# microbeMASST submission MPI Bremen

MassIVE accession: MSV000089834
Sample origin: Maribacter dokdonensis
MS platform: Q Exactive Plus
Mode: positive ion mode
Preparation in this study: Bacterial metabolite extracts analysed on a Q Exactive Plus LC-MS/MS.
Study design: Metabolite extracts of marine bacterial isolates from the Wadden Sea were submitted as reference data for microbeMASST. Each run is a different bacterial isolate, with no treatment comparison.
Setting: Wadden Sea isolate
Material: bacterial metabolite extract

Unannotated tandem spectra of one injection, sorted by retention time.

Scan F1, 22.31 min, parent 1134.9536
strong (>30%): 115.0863 337.2830
medium (5-30%): 319.2741 338.2666 351.2987 355.2940 369.3083 597.5154
weak (<5%): 116.0700 141.0655 223.2031 357.3106 373.3033 387.3192

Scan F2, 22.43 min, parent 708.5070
strong (>30%): 495.2640 551.3262 607.3882
medium (5-30%): 439.2022 663.4500
weak (<5%): 57.0703 89.0595 133.0851

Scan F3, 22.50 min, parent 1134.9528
strong (>30%): 115.0863 337.2831
medium (5-30%): 223.2041 319.2725 338.2679 351.2986 355.2939 357.3089 369.3087 597.5176
weak (<5%): 116.0703 333.2870 352.2822 579.5043

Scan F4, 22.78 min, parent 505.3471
strong (>30%): 505.3531
medium (5-30%): 195.0979 251.1238 299.1824 311.2582 348.1557 349.1650
weak (<5%): 83.0860 171.0805 251.0068 378.0471

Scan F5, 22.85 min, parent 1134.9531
strong (>30%): 115.0863 337.2831
medium (5-30%): 319.2726 333.2877 338.2669 351.2989 352.2830 355.2937 357.3095 369.3091 373.3045 579.5067 597.5170
weak (<5%): 223.2049

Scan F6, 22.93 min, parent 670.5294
strong (>30%): 513.3476 569.4085
medium (5-30%): 120.9658 145.0600 164.0076 456.4347 457.2845 529.4166 569.9465 625.4611
weak (<5%): 74.0967 432.6738

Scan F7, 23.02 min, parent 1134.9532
strong (>30%): 115.0864 337.2834
medium (5-30%): 319.2730 333.2887 338.2662 351.2988 352.2838 355.2935 357.3113 369.3100 597.5178
weak (<5%): 116.0703 223.2048 579.5045

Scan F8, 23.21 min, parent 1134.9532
strong (>30%): 115.0863 337.2828
medium (5-30%): 319.2737 338.2676 351.2987 355.2936 357.3097 369.3099 597.5195
weak (<5%): 159.0760 333.2885 352.2839 373.3028 579.5052

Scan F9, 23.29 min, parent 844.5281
strong (>30%): 104.0706 184.0727 305.2097
medium (5-30%): 221.1533 323.2203 643.4908
weak (<5%): 66.9256 86.0967 193.1225 277.2152 287.2000 295.2257 379.2461 741.4572

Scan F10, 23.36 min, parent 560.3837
strong (>30%): 403.2013 459.2638
medium (5-30%): 320.2181 334.2330 347.1380 515.3249
weak (<5%): 57.0704 74.0969 81.0703 89.0598 109.1010 133.0854 385.1927 503.3996

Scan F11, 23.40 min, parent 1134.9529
strong (>30%): 115.0864 337.2830
medium (5-30%): 338.2673 351.2980 355.2935 369.3098 597.5179
weak (<5%): 116.0705 319.2731 542.7178

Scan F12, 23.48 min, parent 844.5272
strong (>30%): 104.0705 184.0726
medium (5-30%): 305.2099 643.4894
weak (<5%): 86.0964 95.0854 124.9991 185.0767 193.1215 221.1524 295.2249 323.2191 379.2475 661.5004

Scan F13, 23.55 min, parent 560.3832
strong (>30%): 403.2015 459.2640
medium (5-30%): 347.1388 515.3248
weak (<5%): 57.0704 67.0546 74.0967 95.0857 320.2176 334.2346

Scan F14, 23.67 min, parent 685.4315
strong (>30%): 685.4257
medium (5-30%): 91.0574 359.0258 360.0252 431.2860
weak (<5%): 67.9143 69.0543 73.0469 145.9434 167.0543 225.0423 226.0401 355.0679 452.9147

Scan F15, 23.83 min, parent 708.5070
strong (>30%): 495.2640 551.3265 607.3884
medium (5-30%): 439.2016 663.4506
weak (<5%): 57.0705 67.0872 89.0594 184.0719

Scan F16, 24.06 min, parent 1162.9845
strong (>30%): 115.0863 351.2991 369.3086
medium (5-30%): 333.2889 352.2841 357.3088 495.4396 496.4416 611.5333
weak (<5%): 116.0700 387.3221 531.4363 625.5499 655.2804

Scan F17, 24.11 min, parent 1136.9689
strong (>30%): 115.0864 351.2992 369.3096
medium (5-30%): 333.2885 352.2833 357.3078 611.5319
weak (<5%): 133.0966 153.1987 207.8616 225.1191

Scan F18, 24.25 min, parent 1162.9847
strong (>30%): 115.0863 351.2987 369.3096
medium (5-30%): 333.2877 352.2839 357.3094 495.4417 496.4429 611.5323
weak (<5%): 109.1008 116.0704 133.0965 387.3174 593.5250

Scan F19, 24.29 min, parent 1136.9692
strong (>30%): 115.0863 351.2989 369.3094
medium (5-30%): 333.2878 352.2834 387.3198 611.5332
weak (<5%): 116.0705 133.0970 141.0649 357.3076 370.2936 513.7248 604.2923

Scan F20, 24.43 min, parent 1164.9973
strong (>30%): 115.0863 351.2986 369.3099
medium (5-30%): 333.2885 352.2859 357.3089 370.3124 387.3196 611.5303
weak (<5%): 116.0707 133.0974 141.0652 237.2211 612.5344

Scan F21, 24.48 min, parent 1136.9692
strong (>30%): 115.0863 351.2989 369.3095
medium (5-30%): 333.2882 352.2821 357.3099 387.3199 593.5225 611.5317
weak (<5%): 83.0858 116.0706 133.0961 237.2196 1131.8397

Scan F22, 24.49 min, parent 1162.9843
strong (>30%): 115.0863 351.2987 369.3095
medium (5-30%): 333.2875 352.2837 357.3095 387.3199 496.4421 611.5330
weak (<5%): 97.1014 116.0703 237.2207 467.4066 593.5182

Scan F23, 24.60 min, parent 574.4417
strong (>30%): 574.4412
medium (5-30%): 318.3130 320.2241 334.2349
weak (<5%): 67.9143 95.0857 124.0059 184.0727 198.8703 336.3224 338.2344 352.2520 517.4153 556.4303

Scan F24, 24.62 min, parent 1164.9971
strong (>30%): 115.0863 351.2987 369.3099
medium (5-30%): 333.2887 352.2858 357.3083 387.3200 611.5316
weak (<5%): 116.0697 116.0897 133.0965 370.3113 593.5191 612.5308

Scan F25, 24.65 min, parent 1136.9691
strong (>30%): 115.0863 351.2984 369.3097
medium (5-30%): 333.2876 352.2833 357.3092 387.3195 611.5325
weak (<5%): 81.0700 116.0705 159.0760 219.2097 385.7549 593.5215

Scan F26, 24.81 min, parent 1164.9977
strong (>30%): 115.0863 351.2990 369.3088
medium (5-30%): 333.2877 352.2777 357.3098 387.3195 611.5321
weak (<5%): 116.0702 116.0899 141.0656 370.3151 593.5210 612.5303

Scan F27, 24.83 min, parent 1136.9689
strong (>30%): 115.0864 351.2987 369.3096
medium (5-30%): 333.2893 352.2832 357.3097 387.3181 611.5316
weak (<5%): 81.0703 83.0858 97.1015 116.0705 133.0969 593.5202

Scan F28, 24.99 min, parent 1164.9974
strong (>30%): 115.0863 351.2986 369.3093
medium (5-30%): 333.2870 352.2804 357.3097 387.3192 611.5320
weak (<5%): 116.0704 133.0965 141.0651 370.3136 593.5191 612.5350

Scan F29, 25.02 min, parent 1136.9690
strong (>30%): 115.0864 351.2987 369.3095
medium (5-30%): 333.2884 352.2825 357.3091 387.3193 611.5344
weak (<5%): 116.0704 133.0971 141.0651 159.0757 237.2211 593.5178

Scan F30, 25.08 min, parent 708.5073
strong (>30%): 495.2636 551.3261 607.3881 663.4498
medium (5-30%): 439.2021
weak (<5%): 57.0704

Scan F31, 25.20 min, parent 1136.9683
strong (>30%): 115.0863 351.2988 369.3090
medium (5-30%): 333.2887 352.2819 357.3092 387.3197 611.5328
weak (<5%): 116.0705 133.0970 157.0973 237.2200 593.5247 905.1963

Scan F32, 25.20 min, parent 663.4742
strong (>30%): 495.2635 551.3260 607.3879
medium (5-30%): 439.2010 522.4579
weak (<5%): 57.0704 69.0702 81.0700 83.0856 95.0855 97.1011 109.1008 123.1164 401.2219

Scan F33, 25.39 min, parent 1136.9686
strong (>30%): 115.0864 351.2989 369.3091
medium (5-30%): 333.2881 352.2826 357.3085 387.3206 611.5330
weak (<5%): 97.1013 116.0703 141.0652 157.0970 159.0761 593.5222

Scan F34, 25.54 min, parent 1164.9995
strong (>30%): 115.0863 351.2989 369.3098
medium (5-30%): 333.2885 352.2798 357.3094 387.3197 611.5317
weak (<5%): 83.0859 95.0850 116.0703 141.0655 593.5238

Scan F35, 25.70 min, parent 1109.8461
strong (>30%): 86.0965 496.3096 507.4124 591.3837 592.5025 609.3943
medium (5-30%): 201.1221 296.1947 314.2055 410.3948 438.3914 478.2973 620.4930 627.4003

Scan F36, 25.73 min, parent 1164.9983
strong (>30%): 115.0863 351.2987 369.3091
medium (5-30%): 333.2880 352.2817 357.3096 611.5331
weak (<5%): 95.0862 116.0702 141.0657 159.0759 212.2511 387.3203 477.9340

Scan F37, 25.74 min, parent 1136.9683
strong (>30%): 115.0863 351.2987 369.3095
medium (5-30%): 333.2881 352.2822 357.3093 387.3196 611.5325
weak (<5%): 116.0705 133.0966 141.0652 159.0756 237.2202 593.5182

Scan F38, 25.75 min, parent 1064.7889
strong (>30%): 86.0966 201.1225 296.1952 507.4138 591.3834 592.5026 609.3932
medium (5-30%): 173.1277 310.2118 314.2062 397.2422 410.3969 438.3951 478.2990

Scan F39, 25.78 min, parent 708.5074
strong (>30%): 495.2635 551.3261 607.3881 663.4498
medium (5-30%): 439.2007
weak (<5%): 57.0697

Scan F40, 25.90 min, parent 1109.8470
strong (>30%): 86.0966 201.1222 296.1960 478.3027 507.4120 591.3843 592.4989 609.3939
medium (5-30%): 314.2061 410.3982 438.3951 496.3109 620.4939 627.4012

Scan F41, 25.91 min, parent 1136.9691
strong (>30%): 115.0863 351.2988 369.3094
medium (5-30%): 333.2880 352.2827 357.3103 387.3192 495.4417 593.5217 611.5323
weak (<5%): 116.0702 141.0649 159.0757 237.2201

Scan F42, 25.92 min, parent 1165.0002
strong (>30%): 115.0863 351.2984 369.3096
medium (5-30%): 333.2881 352.2845 357.3091 611.5298
weak (<5%): 135.1151 145.1513 163.1440 237.2211 387.3199 624.7446 965.0446

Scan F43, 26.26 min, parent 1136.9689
strong (>30%): 115.0863 351.2987 369.3094
medium (5-30%): 333.2882 352.2819 357.3087 387.3203 495.4408 611.5338
weak (<5%): 116.0703 133.0969 141.0653 237.2204 593.5197

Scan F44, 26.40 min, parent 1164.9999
strong (>30%): 115.0864 351.2992 369.3097
medium (5-30%): 333.2883 352.2820 611.5331
weak (<5%): 116.0699 237.2207 351.2592 357.3114 387.3186 522.4572 647.4466 746.9216

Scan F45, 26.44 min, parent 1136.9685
strong (>30%): 115.0864 351.2991 369.3090
medium (5-30%): 159.0754 333.2887 352.2834 357.3105 387.3189 495.4372 611.5323
weak (<5%): 116.0700 141.0650 237.2195 593.5178

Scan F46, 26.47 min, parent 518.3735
strong (>30%): 361.1908 417.2536
medium (5-30%): 473.3144
weak (<5%): 51.0205 71.0027 110.9301 123.1157 155.9622 266.2469 294.2409

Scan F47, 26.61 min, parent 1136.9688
strong (>30%): 115.0863 351.2985 369.3096
medium (5-30%): 333.2876 352.2813 357.3097 387.3184 611.5343
weak (<5%): 104.9385 133.0968 141.0653 495.4373 593.5215 847.5400

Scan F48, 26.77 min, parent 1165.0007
strong (>30%): 115.0863 351.2989 369.3090
medium (5-30%): 237.2198 333.2888 352.2824 357.3117 387.3181 611.5326
weak (<5%): 116.0702 159.0760 337.2837 467.4065 593.5219

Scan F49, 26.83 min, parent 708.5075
strong (>30%): 495.2637 551.3262 607.3882 663.4501
weak (<5%): 57.0700 129.1012 184.0717 439.2020

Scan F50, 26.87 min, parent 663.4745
strong (>30%): 551.3262 607.3882
medium (5-30%): 495.2639 522.4577
weak (<5%): 57.0715 81.0716 83.0873 95.0873 97.1029 109.1030 111.1186 123.1185 401.2216 439.2011

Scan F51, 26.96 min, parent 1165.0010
strong (>30%): 115.0864 351.2989 369.3095
medium (5-30%): 333.2883 352.2830 357.3085 387.3208 611.5328
weak (<5%): 116.0703 133.0967 141.0653 159.0760 237.2201 593.5196

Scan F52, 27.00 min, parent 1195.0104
strong (>30%): 115.0863 351.2988 369.3095 611.5331
medium (5-30%): 333.2878 352.2827 357.3092 593.5191
weak (<5%): 141.0651 157.0964 159.0757 237.2201 309.2870 387.3185
